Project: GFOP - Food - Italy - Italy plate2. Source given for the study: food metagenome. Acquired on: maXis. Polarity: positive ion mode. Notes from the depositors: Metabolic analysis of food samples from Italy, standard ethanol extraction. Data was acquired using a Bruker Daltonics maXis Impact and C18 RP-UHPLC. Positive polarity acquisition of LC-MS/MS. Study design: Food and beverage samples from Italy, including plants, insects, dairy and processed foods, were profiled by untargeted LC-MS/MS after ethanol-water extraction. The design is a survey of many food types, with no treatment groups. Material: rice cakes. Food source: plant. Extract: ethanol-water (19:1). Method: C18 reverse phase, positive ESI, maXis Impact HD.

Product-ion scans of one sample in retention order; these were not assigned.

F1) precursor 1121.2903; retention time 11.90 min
main peaks, > 20 % | 1121.294
other peaks, ≤ 20 % | 309.280, 310.278

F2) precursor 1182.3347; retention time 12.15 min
main peaks, > 20 % | 1182.329
other peaks, ≤ 20 % | 265.256, 307.265, 309.279, 1178.824, 1179.332, 1179.846, 1180.350

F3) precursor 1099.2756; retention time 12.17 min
main peaks, > 20 % | 1099.279
other peaks, ≤ 20 % | 227.201, 309.276, 1097.073

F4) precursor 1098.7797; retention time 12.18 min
main peaks, > 20 % | 1098.778
other peaks, ≤ 20 % | 227.202, 309.280, 1095.736, 1096.302, 1096.792

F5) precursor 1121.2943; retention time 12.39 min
main peaks, > 20 % | 1121.293
other peaks, ≤ 20 % | 227.204, 309.281, 310.282

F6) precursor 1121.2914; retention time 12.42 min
main peaks, > 20 % | 1121.291
other peaks, ≤ 20 % | 227.202, 309.281, 310.284, 1117.778

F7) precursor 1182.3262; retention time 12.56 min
main peaks, > 20 % | 1182.328
other peaks, ≤ 20 % | 307.265, 309.277, 890.618, 1178.832, 1179.322, 1179.838, 1180.353

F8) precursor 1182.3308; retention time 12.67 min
main peaks, > 20 % | 1182.329
other peaks, ≤ 20 % | 307.258, 309.278, 1178.839, 1179.348, 1180.340, 1180.456

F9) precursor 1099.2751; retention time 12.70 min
main peaks, > 20 % | 1099.280
other peaks, ≤ 20 % | 309.280

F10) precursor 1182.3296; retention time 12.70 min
main peaks, > 20 % | 1182.332
other peaks, ≤ 20 % | 307.265, 309.282, 1178.828, 1179.327, 1179.838, 1180.335

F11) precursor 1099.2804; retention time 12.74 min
main peaks, > 20 % | 1099.279
other peaks, ≤ 20 % | 309.281

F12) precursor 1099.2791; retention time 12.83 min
main peaks, > 20 % | 1099.279
other peaks, ≤ 20 % | 227.203, 309.284, 1097.076

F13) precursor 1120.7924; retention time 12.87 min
main peaks, > 20 % | 1120.791
other peaks, ≤ 20 % | 309.281

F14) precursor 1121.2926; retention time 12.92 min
main peaks, > 20 % | 1121.293
other peaks, ≤ 20 % | 309.278

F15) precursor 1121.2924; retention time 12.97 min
main peaks, > 20 % | 1121.291
other peaks, ≤ 20 % | 227.198, 309.279, 1118.328

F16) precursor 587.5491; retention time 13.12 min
main peaks, > 20 % | 587.549
other peaks, ≤ 20 % | 69.814
